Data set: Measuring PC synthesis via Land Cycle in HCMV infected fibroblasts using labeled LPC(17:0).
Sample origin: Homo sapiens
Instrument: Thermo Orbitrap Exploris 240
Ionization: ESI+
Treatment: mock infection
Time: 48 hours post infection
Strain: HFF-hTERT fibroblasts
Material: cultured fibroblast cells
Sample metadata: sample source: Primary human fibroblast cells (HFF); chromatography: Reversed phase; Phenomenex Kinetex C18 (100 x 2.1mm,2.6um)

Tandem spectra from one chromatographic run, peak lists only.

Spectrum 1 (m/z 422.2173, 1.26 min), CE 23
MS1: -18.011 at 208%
228.9587 , 1000;
228.9708 , 792;
329.7192 , 599;
124.1374 , 568;
412.8391 , 559;
411.2070 , 538

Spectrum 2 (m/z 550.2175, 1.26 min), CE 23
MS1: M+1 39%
401.9714 , 1000;
106.9939 , 942;
526.3735 , 914;
299.6829 , 892;
109.1481 , 781

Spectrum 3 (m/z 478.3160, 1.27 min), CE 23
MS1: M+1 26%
228.9641 , 1000;
84.9503 , 374;
87.9511 , 371;
60.0674 , 355;
405.7735 , 344;
464.3830 , 342;
68.9567 , 338;
267.0841 , 337;
108.9528 , 333;
65.9729 , 324;
396.7098 , 309

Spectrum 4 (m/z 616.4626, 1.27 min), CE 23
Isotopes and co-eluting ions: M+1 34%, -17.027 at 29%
202.0893 , 1000;
228.9637 , 742;
592.7739 , 647;
217.9026 , 561;
96.9688 , 469

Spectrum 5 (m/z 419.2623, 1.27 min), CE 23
202.0773 , 1000;
136.1137 , 178;
384.9002 , 161;
247.8120 , 159;
88.0582 , 145

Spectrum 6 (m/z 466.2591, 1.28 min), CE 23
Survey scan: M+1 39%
202.0780 , 1000;
284.7159 , 169;
203.0830 , 168;
374.8848 , 150;
57.9701 , 139

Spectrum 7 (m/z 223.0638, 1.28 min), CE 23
223.0635 , 1000;
202.0775 , 994;
92.1006 , 180;
164.1942 , 173;
88.9779 , 159

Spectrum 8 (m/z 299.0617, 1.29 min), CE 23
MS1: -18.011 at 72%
202.0777 , 1000;
75.9063 , 221;
228.9718 , 207;
90.0818 , 170;
146.0141 , 158;
129.1048 , 155;
284.3532 , 151;
57.0839 , 146

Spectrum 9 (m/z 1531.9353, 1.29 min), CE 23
202.0776 , 1000;
1267.9160 , 228;
1065.0431 , 223;
1036.9752 , 208;
203.0831 , 202;
887.4636 , 197;
934.8536 , 196;
635.1516 , 195;
602.3273 , 195;
938.9679 , 195;
257.6554 , 189;
953.9883 , 185;
597.6802 , 175;
252.0942 , 168

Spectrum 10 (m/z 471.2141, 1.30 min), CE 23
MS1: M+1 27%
471.2152 , 1000;
202.0772 , 767;
228.9696 , 200;
352.0913 , 149;
429.3280 , 144;
346.3411 , 139;
186.9328 , 135;
275.9021 , 129;
350.9920 , 128

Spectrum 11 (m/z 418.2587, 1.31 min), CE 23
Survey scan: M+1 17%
202.0780 , 1000;
228.9732 , 279;
53.0027 , 151;
134.9698 , 148;
71.9160 , 148;
71.9206 , 134;
143.0040 , 133;
191.0558 , 123;
241.8604 , 122

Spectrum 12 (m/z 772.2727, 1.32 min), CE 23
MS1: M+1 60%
202.0779 , 1000;
80.9479 , 200;
632.5178 , 193;
548.8864 , 179;
696.0503 , 177;
758.0105 , 177;
179.8555 , 142;
459.8541 , 142

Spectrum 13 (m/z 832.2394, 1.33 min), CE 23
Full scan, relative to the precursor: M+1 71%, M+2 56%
355.0699 , 1000;
299.0622 , 247;
239.0950 , 219;
415.0386 , 162;
228.9609 , 155;
429.0901 , 154;
281.0522 , 139;
221.0850 , 119;
228.9736 , 91;
201.7614 , 89;
385.8530 , 78;
586.5335 , 77;
489.0529 , 76;
600.6089 , 75

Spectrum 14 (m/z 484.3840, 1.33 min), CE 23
228.9647 , 1000;
462.3386 , 667;
255.1904 , 582;
113.9395 , 555;
142.9069 , 533;
384.2326 , 520;
69.0885 , 504;
186.8152 , 503

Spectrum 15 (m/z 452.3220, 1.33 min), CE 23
51.6007 , 1000;
126.4803 , 888;
109.1570 , 885;
65.8286 , 875;
258.6222 , 867;
68.7079 , 851;
244.5103 , 842;
268.0559 , 833;
74.4469 , 828;
192.0631 , 824;
102.2794 , 817;
103.7640 , 814;
223.8694 , 805;
55.7152 , 800

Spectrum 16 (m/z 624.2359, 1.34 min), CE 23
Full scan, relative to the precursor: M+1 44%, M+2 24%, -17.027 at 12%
228.9589 , 1000;
228.9726 , 956;
349.2419 , 675;
342.9215 , 549

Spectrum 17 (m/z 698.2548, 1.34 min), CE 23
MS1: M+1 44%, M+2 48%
228.9588 , 1000;
228.9724 , 979;
295.1038 , 821;
658.3678 , 522;
259.0273 , 510;
369.1220 , 496;
107.1481 , 481;
279.3084 , 481;
351.1566 , 460;
262.9835 , 450

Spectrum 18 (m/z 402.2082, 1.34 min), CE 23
87.2893 , 1000;
102.2377 , 919;
293.5966 , 901;
224.5833 , 882;
109.4168 , 859;
68.4124 , 847;
172.9439 , 843;
100.6025 , 834;
148.3777 , 814

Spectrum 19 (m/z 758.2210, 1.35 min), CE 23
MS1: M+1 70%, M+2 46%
299.0613 , 1000;
503.1073 , 684;
281.0508 , 627;
415.0364 , 579;
429.0880 , 521;
355.0700 , 487;
359.0288 , 461;
239.0954 , 214;
221.0847 , 198;
341.0176 , 166;
202.0658 , 135;
167.0558 , 125;
225.0433 , 101;
80.9479 , 95

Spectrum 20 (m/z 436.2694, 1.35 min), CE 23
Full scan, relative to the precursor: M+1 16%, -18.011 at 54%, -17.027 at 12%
159.7241 , 1000;
79.7786 , 945;
88.9778 , 944;
353.4782 , 924;
322.3418 , 872;
215.8999 , 867;
50.4965 , 865;
52.6953 , 859;
96.7483 , 845;
111.2479 , 835;
252.5732 , 829

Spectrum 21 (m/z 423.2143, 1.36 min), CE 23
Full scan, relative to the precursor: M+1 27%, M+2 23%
423.2141 , 1000;
252.0287 , 62;
345.2403 , 56;
159.9311 , 55;
242.2990 , 47

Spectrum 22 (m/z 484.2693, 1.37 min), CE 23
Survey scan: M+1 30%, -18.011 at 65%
484.2766 , 1000;
228.9645 , 499;
466.3795 , 369;
188.8423 , 326;
481.7407 , 323;
381.9023 , 316;
389.0262 , 313

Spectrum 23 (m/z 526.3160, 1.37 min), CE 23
228.9582 , 1000;
228.9745 , 804;
220.8024 , 278;
516.8012 , 258;
273.8788 , 249;
65.8873 , 221;
73.0208 , 200

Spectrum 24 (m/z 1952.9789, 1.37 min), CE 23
202.0890 , 1000;
1194.8528 , 808;
1676.8641 , 798;
881.3250 , 766;
283.6072 , 745;
162.4479 , 716;
335.4117 , 708;
150.5682 , 693;
150.0935 , 688;
196.4858 , 681;
364.2477 , 658

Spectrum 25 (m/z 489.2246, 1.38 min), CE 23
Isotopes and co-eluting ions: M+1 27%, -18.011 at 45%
489.2246 , 1000;
228.9643 , 83;
76.0149 , 50;
224.0141 , 47;
450.0895 , 45;
348.0288 , 44;
278.8305 , 43;
297.9548 , 42

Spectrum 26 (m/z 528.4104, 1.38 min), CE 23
202.0891 , 1000;
80.8273 , 575;
67.5042 , 570;
60.8025 , 539;
85.5579 , 525;
128.2362 , 521;
296.0246 , 510;
289.8462 , 494;
128.2630 , 481

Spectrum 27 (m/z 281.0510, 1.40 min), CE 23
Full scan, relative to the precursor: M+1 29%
281.0511 , 1000;
106.0149 , 445;
139.9527 , 414;
52.9492 , 405;
100.0511 , 368

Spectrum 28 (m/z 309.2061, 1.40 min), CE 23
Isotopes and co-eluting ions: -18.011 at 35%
80.9479 , 1000;
228.9581 , 941;
228.9739 , 870;
138.9834 , 316;
212.0519 , 255

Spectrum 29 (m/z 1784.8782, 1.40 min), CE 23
202.0891 , 1000;
550.1078 , 652;
353.0480 , 650;
1155.2362 , 646;
459.3669 , 622;
1435.9978 , 622;
388.3410 , 604;
1097.8892 , 597;
228.9670 , 596;
1375.2871 , 596;
628.8709 , 565;
803.5534 , 564;
1100.7103 , 558;
508.4401 , 553

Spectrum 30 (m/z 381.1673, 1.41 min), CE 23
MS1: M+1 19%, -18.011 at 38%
381.1671 , 1000;
148.1209 , 75;
321.3838 , 69;
59.9010 , 66;
50.9105 , 65;
61.9471 , 61;
69.0307 , 60;
124.9075 , 58

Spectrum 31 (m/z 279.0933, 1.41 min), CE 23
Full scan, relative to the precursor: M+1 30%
279.0933 , 1000;
228.9728 , 188;
202.0893 , 104;
228.9575 , 82;
176.0033 , 53;
69.0132 , 53

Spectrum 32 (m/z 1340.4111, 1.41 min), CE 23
202.0658 , 1000;
228.9663 , 834;
784.4439 , 654;
363.4446 , 548;
723.3222 , 503;
392.3438 , 469

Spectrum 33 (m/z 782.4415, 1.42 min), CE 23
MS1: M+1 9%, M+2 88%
432.6934 , 1000;
430.6967 , 779;
490.6521 , 772;
548.6107 , 748;
550.6079 , 488;
488.6552 , 444;
606.5692 , 336;
434.6907 , 330;
608.5668 , 302;
372.7379 , 299;
546.6138 , 282;
256.8202 , 277;
374.7351 , 212;
314.7786 , 198

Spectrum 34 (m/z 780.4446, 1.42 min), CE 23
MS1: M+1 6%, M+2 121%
430.6964 , 1000;
488.6553 , 634;
546.6136 , 570;
548.6105 , 522;
432.6934 , 459;
490.6526 , 437;
428.6994 , 338;
372.7377 , 309;
606.5698 , 280;
604.5727 , 228;
254.8234 , 217;
256.8208 , 192;
486.6591 , 172;
370.7415 , 145

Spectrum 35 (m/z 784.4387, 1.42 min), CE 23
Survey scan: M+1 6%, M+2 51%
432.6933 , 1000;
550.6074 , 792;
434.6903 , 724;
490.6518 , 672;
548.6107 , 456;
430.6959 , 439;
552.6037 , 342;
608.5662 , 315;
374.7349 , 263;
256.8206 , 252;
488.6550 , 198;
610.5618 , 181;
258.8174 , 178;
376.7329 , 163

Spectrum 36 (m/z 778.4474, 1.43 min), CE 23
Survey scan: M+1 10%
430.6963 , 1000;
488.6546 , 805;
428.6998 , 801;
546.6140 , 740;
486.6589 , 453;
544.6176 , 395;
604.5721 , 383;
370.7405 , 339;
254.8238 , 316;
372.7378 , 281;
312.7818 , 189;
196.8653 , 162;
256.8207 , 158;
662.5295 , 152

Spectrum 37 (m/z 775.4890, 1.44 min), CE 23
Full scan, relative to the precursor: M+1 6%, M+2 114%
228.9619 , 1000;
202.0891 , 712;
228.9753 , 670;
428.6989 , 632;
544.6202 , 547;
602.5814 , 428;
152.9310 , 391;
165.0690 , 388;
104.0864 , 387;
310.8820 , 383;
127.9413 , 362;
91.0555 , 361;
648.3836 , 356;
115.8381 , 355

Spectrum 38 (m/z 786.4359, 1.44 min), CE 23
432.6935 , 1000;
434.6903 , 956;
552.6046 , 747;
550.6057 , 665;
490.6523 , 385;
374.7350 , 383;
610.5614 , 366;
436.6867 , 358;
256.8213 , 322;
376.7321 , 284;
258.8173 , 270;
430.6963 , 225;
548.6115 , 204;
608.5667 , 204

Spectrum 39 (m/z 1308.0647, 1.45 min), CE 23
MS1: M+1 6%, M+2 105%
782.4407 , 1000;
780.4438 , 675;
784.4376 , 651;
786.4346 , 173;
958.3159 , 167;
778.4471 , 152;
956.3140 , 109;
960.3116 , 79;
666.5251 , 46;
664.5296 , 45

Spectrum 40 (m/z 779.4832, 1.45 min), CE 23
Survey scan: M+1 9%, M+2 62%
430.6964 , 1000;
432.6930 , 645;
548.6116 , 601;
488.6529 , 574;
546.6140 , 517;
490.6537 , 406;
372.7382 , 382;
606.5686 , 306;
228.9647 , 294;
428.7004 , 268;
604.5711 , 245;
256.8201 , 229;
314.7800 , 207;
254.8238 , 175

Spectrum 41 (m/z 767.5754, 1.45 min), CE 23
228.9680 , 1000;
729.4570 , 387;
160.1743 , 378;
519.3925 , 374;
172.9588 , 372;
647.3000 , 368;
530.3769 , 366;
253.2127 , 344;
104.8757 , 312;
87.0486 , 308;
437.1009 , 301;
401.4576 , 301

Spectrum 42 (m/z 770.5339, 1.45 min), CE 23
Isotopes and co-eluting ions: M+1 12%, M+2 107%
228.9621 , 1000;
202.0893 , 769;
228.9753 , 585;
246.0177 , 424;
409.1727 , 406;
173.8024 , 403;
104.8693 , 401;
486.4909 , 400;
130.0623 , 388;
503.2902 , 382;
462.1467 , 381

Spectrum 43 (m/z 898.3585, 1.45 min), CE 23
548.6108 , 1000;
430.6969 , 911;
546.6117 , 777;
550.6093 , 763;
432.6937 , 752;
664.5296 , 574;
490.6528 , 569;
782.4401 , 483;
606.5698 , 427;
666.5248 , 415;
254.8237 , 412;
780.4465 , 375;
202.0891 , 364;
123.1416 , 297

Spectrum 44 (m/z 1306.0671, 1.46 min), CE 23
780.4436 , 1000;
782.4406 , 868;
778.4464 , 331;
784.4373 , 306;
956.3171 , 174;
958.3139 , 110;
954.3160 , 74;
1014.2640 , 59;
664.5272 , 49;
786.4346 , 41

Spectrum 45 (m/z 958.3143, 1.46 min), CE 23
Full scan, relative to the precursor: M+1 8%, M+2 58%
666.5242 , 1000;
548.6110 , 722;
550.6060 , 632;
664.5281 , 535;
606.5699 , 445;
608.5649 , 390;
668.5204 , 388;
784.4341 , 361;
490.6531 , 330;
782.4426 , 306;
432.6951 , 293;
546.6149 , 271;
430.6980 , 240;
434.6918 , 221

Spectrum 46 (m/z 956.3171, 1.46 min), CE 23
664.5277 , 1000;
548.6116 , 949;
606.5688 , 708;
666.5240 , 649;
546.6150 , 633;
782.4406 , 460;
490.6523 , 414;
780.4421 , 374;
430.6956 , 370;
662.5302 , 335;
604.5716 , 329;
432.6940 , 327;
608.5673 , 315;
228.9647 , 311

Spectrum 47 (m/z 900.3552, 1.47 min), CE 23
548.6125 , 1000;
550.6078 , 866;
432.6929 , 641;
430.6970 , 628;
228.9680 , 545;
490.6523 , 533;
666.5259 , 514;
784.4371 , 481;
546.6133 , 450;
608.5672 , 325;
256.8220 , 316;
721.5801 , 289;
242.1662 , 250;
224.1856 , 246

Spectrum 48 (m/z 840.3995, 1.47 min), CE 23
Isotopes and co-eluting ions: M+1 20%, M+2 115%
782.4401 , 1000;
780.4450 , 695;
784.4374 , 579;
488.6551 , 572;
432.6945 , 462;
202.0891 , 434;
548.6101 , 434;
430.6971 , 416;
256.8207 , 400;
254.8238 , 393;
490.6526 , 383;
138.9066 , 289;
606.5668 , 275;
608.5698 , 273

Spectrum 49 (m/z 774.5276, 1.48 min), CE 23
228.9608 , 1000;
257.8603 , 769;
226.0069 , 745;
765.0793 , 744;
97.9322 , 716;
100.0072 , 658;
327.1864 , 643;
540.5996 , 630;
150.9208 , 621;
125.0307 , 613;
86.8655 , 597;
455.7543 , 597

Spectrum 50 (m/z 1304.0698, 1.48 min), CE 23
780.4438 , 1000;
778.4465 , 626;
782.4410 , 461;
954.3188 , 148;
956.3142 , 143;
784.4392 , 135;
776.4480 , 132;
952.3218 , 73;
786.4348 , 69;
1012.2797 , 45

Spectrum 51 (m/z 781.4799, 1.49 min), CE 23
432.6929 , 1000;
430.6962 , 996;
548.6088 , 843;
490.6517 , 770;
550.6077 , 435;
256.8217 , 433;
546.6140 , 424;
434.6907 , 408;
488.6558 , 396;
374.7354 , 373;
608.5670 , 300;
606.5685 , 295;
372.7397 , 249;
314.7791 , 240

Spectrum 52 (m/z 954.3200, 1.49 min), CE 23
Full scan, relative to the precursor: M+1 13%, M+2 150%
546.6154 , 1000;
662.5292 , 890;
664.5289 , 848;
548.6113 , 489;
604.5710 , 478;
780.4463 , 440;
488.6552 , 405;
430.6962 , 319;
606.5691 , 285;
544.6165 , 276;
490.6521 , 235;
778.4470 , 201;
256.8219 , 200;
428.7003 , 192

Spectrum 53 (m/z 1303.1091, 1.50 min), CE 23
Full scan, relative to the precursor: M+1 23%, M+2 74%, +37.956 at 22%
780.4442 , 1000;
782.4407 , 895;
778.4471 , 534;
784.4376 , 454;
956.3127 , 313;
958.3137 , 180;
954.3210 , 167;
786.4365 , 127;
228.9624 , 119;
960.3130 , 93;
1016.2737 , 83;
776.4463 , 68;
952.3249 , 61;
1014.2685 , 51

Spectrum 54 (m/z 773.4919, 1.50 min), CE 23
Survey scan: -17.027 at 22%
228.9692 , 1000;
228.9554 , 491;
646.8469 , 399;
338.9141 , 396;
722.4339 , 372;
374.0233 , 364;
355.1289 , 360;
148.8206 , 358;
371.0440 , 337;
491.1156 , 333;
208.8941 , 329

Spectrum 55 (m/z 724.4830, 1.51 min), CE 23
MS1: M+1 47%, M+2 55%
256.8204 , 1000;
372.7375 , 691;
374.7343 , 674;
432.6934 , 573;
490.6534 , 454;
430.6969 , 428;
254.8241 , 419;
258.8179 , 379;
228.9630 , 265;
488.6555 , 199;
434.6931 , 156;
316.7768 , 148;
314.7794 , 144;
548.6121 , 143

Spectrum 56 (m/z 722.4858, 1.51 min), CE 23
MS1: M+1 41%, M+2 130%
256.8205 , 1000;
372.7378 , 961;
254.8238 , 770;
430.6964 , 696;
432.6949 , 534;
374.7352 , 496;
370.7410 , 474;
488.6563 , 343;
490.6515 , 343;
258.8178 , 220;
314.7799 , 184;
196.8657 , 179;
80.9479 , 170;
198.8625 , 152

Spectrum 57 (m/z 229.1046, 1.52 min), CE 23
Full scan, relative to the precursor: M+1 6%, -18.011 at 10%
229.1044 , 1000;
157.0831 , 6

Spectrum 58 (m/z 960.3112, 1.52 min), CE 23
668.5215 , 1000;
550.6072 , 952;
666.5234 , 833;
608.5659 , 791;
548.6122 , 778;
432.6948 , 499;
610.5636 , 471;
552.6053 , 443;
784.4401 , 401;
434.6902 , 385;
430.6967 , 343;
490.6543 , 324;
664.5267 , 309;
670.5208 , 276

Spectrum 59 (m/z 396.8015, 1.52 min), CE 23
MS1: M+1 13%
396.8015 , 1000;
387.7957 , 430;
388.2971 , 193;
114.0912 , 193;
228.9649 , 81;
339.7679 , 74;
228.1591 , 62;
322.2483 , 29;
101.0664 , 26;
224.0889 , 26

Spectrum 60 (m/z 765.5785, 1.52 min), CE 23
480.2335 , 1000;
123.9971 , 989;
381.0649 , 980;
300.7195 , 948;
150.8461 , 878
